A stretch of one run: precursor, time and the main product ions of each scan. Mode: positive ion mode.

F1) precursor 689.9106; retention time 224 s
strong (>30%): 133.0855 689.9079 89.0591 102.0686 177.1092
medium (5-30%): 681.3831 687.4137 658.7223 309.1865 656.3563

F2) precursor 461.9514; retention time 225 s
strong (>30%): 133.0858 89.0583 177.1138 155.1029
medium (5-30%): 102.0694 175.0981 221.1427 168.1099 140.0640 109.0578

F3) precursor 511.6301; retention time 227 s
strong (>30%): 215.1268 133.0853
medium (5-30%): 479.2809 210.1171 89.0582 506.2882 166.0880 188.1035 497.2991 254.1449

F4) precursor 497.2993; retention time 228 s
strong (>30%): 215.1283 89.0583 133.0872 177.1143
medium (5-30%): 124.0819 221.1350 479.2834 144.0774 146.0944 102.0680

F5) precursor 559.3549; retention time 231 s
strong (>30%): 215.1279 557.3147
medium (5-30%): 133.0844 523.3152 541.3226 557.6365 89.0596 216.1332 524.3098 559.3481

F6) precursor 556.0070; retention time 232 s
strong (>30%): 89.0601 177.1105 215.1271 133.0854 541.3175 243.1537 199.1301
medium (5-30%): 221.1346 197.1163 259.1552

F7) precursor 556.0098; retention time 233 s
strong (>30%): 133.0880 155.1024 89.0583 177.1131
medium (5-30%): 221.1380 199.1189 190.1169 179.1049 102.0673 134.0910

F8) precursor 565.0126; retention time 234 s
strong (>30%): 89.0595 133.0845 177.1106 199.1258 221.1366 155.0990 102.0680
medium (5-30%): 90.0638 243.1578 146.0944

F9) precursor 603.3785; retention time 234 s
strong (>30%): 215.1285 585.3498
medium (5-30%): 601.6713 259.1592 603.3739 133.0848 601.3408 216.1332 197.1155 600.0002

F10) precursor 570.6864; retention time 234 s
strong (>30%): 89.0595 177.1111 133.0854 254.1488 210.1166
medium (5-30%): 243.1553 283.1906 175.0972 389.1653 358.1492

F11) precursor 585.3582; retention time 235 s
strong (>30%): 133.0856 89.0590 177.1131 215.1270 221.1427
medium (5-30%): 232.1303 124.0801 102.0637 197.1201 348.1926

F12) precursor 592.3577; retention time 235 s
strong (>30%): 133.0839 177.1125 89.0595 221.1384
medium (5-30%): 239.1511 254.1474 309.1948 199.1267 131.0645 265.1507

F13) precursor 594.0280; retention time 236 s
strong (>30%): 177.1108 133.0840 221.1358 89.0590 102.0682 155.1007 199.1287
medium (5-30%): 80.0544 591.2906 117.0889

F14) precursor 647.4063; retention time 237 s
strong (>30%): 215.1284 259.1544 89.0566 647.4135
medium (5-30%): 629.3712 133.0851 197.1159 216.1337 304.1911 610.8984

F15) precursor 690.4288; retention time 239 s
strong (>30%): 690.4317 215.1302 259.1526
medium (5-30%): 133.0864 197.1212 477.2006 216.1320 192.1268 87.0424 413.0058

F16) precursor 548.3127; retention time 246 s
strong (>30%): 548.3159 133.0858 146.0930 177.1152 313.3124 102.0683 199.1336
medium (5-30%): 271.1569 131.0744 145.0484

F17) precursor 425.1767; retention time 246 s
strong (>30%): 425.1799
medium (5-30%): 365.1574 117.0879 121.0770 305.1452 175.1331 418.2646 423.1703 89.0581 199.1323

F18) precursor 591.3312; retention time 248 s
strong (>30%): 591.3328
medium (5-30%): 466.2330 133.0858 299.1390 89.0582 177.1131 87.0448 146.0925 221.1400
weak (<5%): 155.0982

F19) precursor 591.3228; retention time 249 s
strong (>30%): 591.3250 299.1388
medium (5-30%): 466.2323 133.0836 177.1134 467.2350 89.0614
weak (<5%): 87.0435 102.0679 300.1420

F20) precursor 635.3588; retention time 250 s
strong (>30%): 635.3598
medium (5-30%): 199.1282 133.0873 117.0918 559.2609 102.0669 532.0193 633.3439 283.1808 268.0140

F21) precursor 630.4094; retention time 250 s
strong (>30%): 630.4147 199.1326 133.0868
medium (5-30%): 243.1633 177.1122 89.0583 102.0710 122.0671 257.8104 279.8245

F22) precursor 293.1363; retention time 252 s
strong (>30%): 293.1327
medium (5-30%): 233.1163 250.8508 134.8727 283.9189 230.9900 234.1163 291.2761 84.9617 271.1371

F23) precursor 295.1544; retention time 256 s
strong (>30%): 235.1360 293.1459 293.1767 271.1505 164.0069 279.1464 139.0822 240.0267 157.1006 272.9224

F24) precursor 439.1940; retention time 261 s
strong (>30%): 439.1969
medium (5-30%): 379.1760 319.1513 259.1244 175.1134 177.1140 117.0693 437.1398 160.1257 198.0665

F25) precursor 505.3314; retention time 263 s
strong (>30%): 505.3387
weak (<5%): 189.1240 125.1336 87.0446 144.0747 231.0819 385.2111 502.2543 217.9249 461.2084

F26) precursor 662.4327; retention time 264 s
strong (>30%): 143.1075 662.4405 177.1116
medium (5-30%): 645.4069 660.3940 646.4152 263.2056 144.1106 262.1421 97.0633

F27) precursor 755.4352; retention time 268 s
strong (>30%): 755.4429
medium (5-30%): 751.4974 207.0585 385.0904 753.3812 265.1678 621.3957 395.7915 133.0925 322.9564

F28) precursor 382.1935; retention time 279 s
strong (>30%): 321.1650 87.0428 121.1011 261.1471 322.1696 143.1053 201.1273
medium (5-30%): 323.1325 113.0617 362.3013

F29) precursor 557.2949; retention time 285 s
strong (>30%): 557.2932
medium (5-30%): 541.3965 250.8098 307.1794 539.0630 483.0844 117.0702 117.0938 134.0874 461.2071

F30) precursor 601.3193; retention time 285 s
strong (>30%): 601.3209
medium (5-30%): 599.2612 243.1250 359.1845 599.3378 245.1529 599.1944 599.0201 107.0742 325.7041

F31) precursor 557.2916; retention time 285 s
strong (>30%): 557.2943
medium (5-30%): 189.1111 241.1447 243.1024 271.1344 309.0756 462.2907 506.9486 555.2407 530.9804

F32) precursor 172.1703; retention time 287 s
strong (>30%): 172.1712
medium (5-30%): 131.9328 87.0471 88.0764 122.0161 102.0927 127.1166

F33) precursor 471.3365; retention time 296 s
strong (>30%): 171.1383
medium (5-30%): 453.3078 172.1416
weak (<5%): 454.3093

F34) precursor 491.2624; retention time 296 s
strong (>30%): 489.2686 491.2641
weak (<5%): 439.1669 395.2379 327.0560 481.5656 313.2445 319.1473

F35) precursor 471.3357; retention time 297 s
strong (>30%): 171.1378
medium (5-30%): 453.3051 172.1432
weak (<5%): 133.0874 454.3142

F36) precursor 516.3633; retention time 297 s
strong (>30%): 171.1380
medium (5-30%): 514.3590 497.3326 172.1418
weak (<5%): 133.0858 498.3372

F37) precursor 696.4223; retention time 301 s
strong (>30%): 696.4217
weak (<5%): 551.3035

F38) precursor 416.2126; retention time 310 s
strong (>30%): 119.0851
medium (5-30%): 120.0883 135.0799

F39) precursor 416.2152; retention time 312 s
strong (>30%): 119.0851
medium (5-30%): 135.0795 120.0871
weak (<5%): 133.0648 416.2148 281.1422

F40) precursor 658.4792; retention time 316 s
strong (>30%): 117.0904 175.1325 233.1781
medium (5-30%): 357.1451 343.1331 291.2173 176.1341 99.0792 116.8472 344.1336

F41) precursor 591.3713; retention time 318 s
strong (>30%): 591.3688
medium (5-30%): 545.3640 589.3691 487.3262 200.1379 166.0775 546.3828
weak (<5%): 145.0838 521.8199 232.1240

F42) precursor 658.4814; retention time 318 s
strong (>30%): 175.1315 117.0902 233.1789
medium (5-30%): 185.1499 291.2153 133.0832 101.0978 173.1203 595.2980 655.2632

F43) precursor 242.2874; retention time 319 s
strong (>30%): 242.2864
medium (5-30%): 85.1006 127.1077 184.2069 195.9342
weak (<5%): 105.0421 201.1826 220.9955

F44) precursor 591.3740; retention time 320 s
strong (>30%): 591.3742
medium (5-30%): 589.3564 436.6554 545.3730 515.2997 429.2867 413.1630 534.3040
weak (<5%): 81.0692 140.0790

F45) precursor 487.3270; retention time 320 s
strong (>30%): 487.3287
medium (5-30%): 175.1458 444.1430 247.1717 421.1311 413.2599 421.1866 401.1693 216.1568 437.1923

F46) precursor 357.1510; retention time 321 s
strong (>30%): 357.1462
medium (5-30%): 295.2139 332.2003 95.0181 95.0865 117.0696 215.1742 160.1186 330.1068 313.1843

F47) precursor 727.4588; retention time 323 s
strong (>30%): 415.2812
medium (5-30%): 416.2850 433.2935 725.3306 358.2812 417.2905
weak (<5%): 357.2786 724.4174 413.2684

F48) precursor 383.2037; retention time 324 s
strong (>30%): 383.2023
medium (5-30%): 107.0840 323.1863 381.2411 317.1776 239.1802 267.1283 221.0933 324.1924 200.0720

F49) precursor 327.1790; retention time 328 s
strong (>30%): 327.1760
medium (5-30%): 149.1311 205.1590 152.9997 123.1185 91.0569 267.1929 251.9170 303.0261 122.1052

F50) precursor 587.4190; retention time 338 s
strong (>30%): 199.1696
medium (5-30%): 569.3907 200.1729 587.4193 570.3969
weak (<5%): 89.0589

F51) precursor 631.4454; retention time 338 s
strong (>30%): 199.1695
medium (5-30%): 631.4490 613.4150 200.1724 133.0856 89.0582
weak (<5%): 614.4177

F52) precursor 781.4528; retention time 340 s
strong (>30%): 781.4550
medium (5-30%): 779.5152 650.6942 168.0911 725.8886 777.4957 779.3893 119.0981 609.3105 393.2113

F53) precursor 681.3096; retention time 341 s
strong (>30%): 681.3151 679.4302
medium (5-30%): 622.2870 621.2844 561.2637 199.1698 605.4205 278.2223 263.1823 679.3632

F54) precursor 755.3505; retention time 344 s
strong (>30%): 755.3433 753.3689
medium (5-30%): 695.3297 694.3629 635.3040 173.1310 752.3448 696.3318 453.2618 171.1153

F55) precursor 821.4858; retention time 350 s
strong (>30%): 821.4941
medium (5-30%): 281.2488 399.2634 172.1415 383.1545 175.1468 759.3813 818.4907 818.9253 475.2327

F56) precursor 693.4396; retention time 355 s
strong (>30%): 693.4376
medium (5-30%): 690.4476 691.4664 636.3278 633.3276 575.3275 577.2952 133.0915 187.1517 637.3400

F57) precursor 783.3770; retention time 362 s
strong (>30%): 783.3801 781.4000 723.3599
medium (5-30%): 663.3278 543.2892 603.3347 780.4905 483.2722 539.3139 173.1382

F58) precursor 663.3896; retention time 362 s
strong (>30%): 663.3905
medium (5-30%): 375.2063 660.3488 133.0864 89.0576 243.1353 122.0643 177.1148 267.2096 661.3821

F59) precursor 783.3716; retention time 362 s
strong (>30%): 781.4045
medium (5-30%): 723.3552 721.3869 663.3466 227.2021 601.3342 724.3716 661.3578 603.3472 133.0936

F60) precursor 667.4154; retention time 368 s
strong (>30%): 667.4096 89.0587 133.0857 177.1109 665.7579 451.2310 665.4209 221.1426 247.2087
medium (5-30%): 232.1310

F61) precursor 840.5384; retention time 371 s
strong (>30%): 840.5370
medium (5-30%): 837.5021 838.0036
weak (<5%): 838.5096 227.2019 836.5872 228.2068 839.0057 89.0588 133.0853

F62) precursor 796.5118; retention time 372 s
strong (>30%): 796.5120
medium (5-30%): 793.4784 793.9796
weak (<5%): 227.1994 794.4828 792.5577 595.3309 89.0599 228.2043

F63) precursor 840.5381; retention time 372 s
strong (>30%): 840.5375
weak (<5%): 838.0041 837.5025 227.2001 228.2038 838.5054 639.3590 836.5892

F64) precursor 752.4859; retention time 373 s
strong (>30%): 752.4858
weak (<5%): 551.3049 749.4493 749.9521 227.2009

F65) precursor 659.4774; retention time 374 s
strong (>30%): 227.2011
medium (5-30%): 659.4772 228.2043 641.4466 133.0856 89.0592
weak (<5%): 642.4526

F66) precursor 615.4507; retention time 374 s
strong (>30%): 227.2012
medium (5-30%): 228.2045 615.4524 597.4218 133.0859
weak (<5%): 89.0592 598.4250

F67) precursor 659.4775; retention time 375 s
strong (>30%): 227.2010
medium (5-30%): 659.4769 228.2047 641.4481 133.0857 642.4504 89.0594

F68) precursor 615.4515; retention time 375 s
strong (>30%): 227.2010
medium (5-30%): 228.2044 615.4510 597.4214 89.0594 598.4255
weak (<5%): 133.0852

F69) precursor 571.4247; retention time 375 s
strong (>30%): 227.2009
medium (5-30%): 228.2042 553.3948 571.4252 554.3988
weak (<5%): 133.0862

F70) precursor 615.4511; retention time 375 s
strong (>30%): 227.2010
medium (5-30%): 615.4504 597.4213 228.2046 598.4240 133.0858
weak (<5%): 89.0592

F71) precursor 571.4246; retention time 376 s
strong (>30%): 227.2010
medium (5-30%): 228.2044 553.3953 571.4240
weak (<5%): 554.3974 133.0857 89.0591

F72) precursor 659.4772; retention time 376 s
strong (>30%): 227.2008
medium (5-30%): 659.4777 228.2045 641.4472 133.0854
weak (<5%): 89.0591 642.4492

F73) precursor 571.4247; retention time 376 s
strong (>30%): 227.2009
medium (5-30%): 553.3957 228.2043 571.4252 554.3991
weak (<5%): 133.0861

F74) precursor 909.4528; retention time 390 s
strong (>30%): 909.4487
medium (5-30%): 133.0843 549.3159 789.4017 849.4307 669.3493 550.3325 730.3835 609.3395 227.1994

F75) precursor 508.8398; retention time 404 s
strong (>30%): 255.2327 227.2020
medium (5-30%): 507.2911 256.2355 133.0872 500.8274 465.3370 228.1979 89.0577 166.0907

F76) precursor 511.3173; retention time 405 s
strong (>30%): 511.3189 227.2008 255.2321
medium (5-30%): 228.2017 89.0576 256.2367 509.3396 465.3446 133.0841
weak (<5%): 175.1326

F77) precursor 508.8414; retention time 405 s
strong (>30%): 227.2014 255.2314
medium (5-30%): 256.2357 507.2906 228.2044 89.0583 133.0859 177.1142
weak (<5%): 377.2126 166.0912

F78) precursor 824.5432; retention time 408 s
strong (>30%): 824.5430
weak (<5%): 595.3333 256.2338 820.5820 255.2325

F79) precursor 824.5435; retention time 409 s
strong (>30%): 824.5433
weak (<5%): 255.2330 256.2350 820.5892 595.3361 821.5914

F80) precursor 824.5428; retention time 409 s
strong (>30%): 824.5439
weak (<5%): 595.3290 255.2307 820.5927 256.2368

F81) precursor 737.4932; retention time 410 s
strong (>30%): 735.4874
medium (5-30%): 737.4926

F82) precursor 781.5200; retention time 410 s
strong (>30%): 779.5135
medium (5-30%): 781.5203

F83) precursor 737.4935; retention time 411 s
strong (>30%): 735.4875
medium (5-30%): 737.4938

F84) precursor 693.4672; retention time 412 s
strong (>30%): 691.4608
medium (5-30%): 693.4674

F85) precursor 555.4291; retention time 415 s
strong (>30%): 255.2322
medium (5-30%): 256.2360 537.4005 555.4297 538.4028

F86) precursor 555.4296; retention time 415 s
strong (>30%): 255.2321
medium (5-30%): 537.4003 256.2356 555.4288 538.4034

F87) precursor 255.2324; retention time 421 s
strong (>30%): 255.2340
medium (5-30%): 81.0703 102.0917 95.0853 130.1226

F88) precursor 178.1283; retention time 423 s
strong (>30%): 119.0485 91.0538

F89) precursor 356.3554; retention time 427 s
strong (>30%): 338.3419
medium (5-30%): 339.3438 332.3068 310.3072 313.2889 95.0168 131.0887 314.2966 321.3134 212.2059

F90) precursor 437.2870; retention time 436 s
strong (>30%): 437.2898
medium (5-30%): 98.9842 377.2670 435.3094 116.9938 267.1722 317.2423 239.1492 375.2837 270.2528

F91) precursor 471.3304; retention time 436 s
strong (>30%): 471.3320
medium (5-30%): 307.2661 297.2363
weak (<5%): 469.2902 115.0761 137.0584 273.2641 227.1247 278.2226 133.0838

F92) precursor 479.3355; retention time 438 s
strong (>30%): 479.3319 283.2656
medium (5-30%): 177.1130 133.0830 98.9822 284.2593 310.9385 267.1780 124.0782 159.1154

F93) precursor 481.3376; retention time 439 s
strong (>30%): 283.2627
medium (5-30%): 133.0857 89.0591 177.1129 284.2685 479.3348
weak (<5%): 155.0985

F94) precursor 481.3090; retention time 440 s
strong (>30%): 481.3061 283.2630
medium (5-30%): 133.0851 89.0583 284.2694 177.1116
weak (<5%): 221.1374

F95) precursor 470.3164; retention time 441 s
strong (>30%): 283.2641
medium (5-30%): 470.3128 284.2684 210.1177 239.2400 89.0597 232.1335
weak (<5%): 285.2704 188.1008 109.1037

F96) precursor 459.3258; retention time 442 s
strong (>30%): 283.2638 284.2672
medium (5-30%): 89.0582 133.0862 177.1123 239.2375
weak (<5%): 85.0991 97.1037 221.1429 95.0895

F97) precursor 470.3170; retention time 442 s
strong (>30%): 283.2642
medium (5-30%): 284.2670 470.3104 89.0591 239.2366 95.0866
weak (<5%): 133.0852 165.1653 177.1119

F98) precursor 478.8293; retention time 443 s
strong (>30%): 283.2633
medium (5-30%): 255.2289 284.2690 256.2348 221.1385 199.1667 239.2505 177.1230 432.8135 107.0562

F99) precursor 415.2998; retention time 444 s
strong (>30%): 283.2655 133.0850 284.2674
medium (5-30%): 89.0578 111.1130 177.1112 236.2540 239.2389 93.0720 353.2211

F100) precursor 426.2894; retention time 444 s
strong (>30%): 283.2643
medium (5-30%): 284.2677 322.3126 132.0737 98.1026 85.0986 239.2375 95.0836 407.9598 386.3416

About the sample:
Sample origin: Homo sapiens
MS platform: maXis
Study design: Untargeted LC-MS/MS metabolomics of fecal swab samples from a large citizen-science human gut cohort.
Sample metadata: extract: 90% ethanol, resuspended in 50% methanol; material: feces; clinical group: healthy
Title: AmericanGut3K dataset
Repository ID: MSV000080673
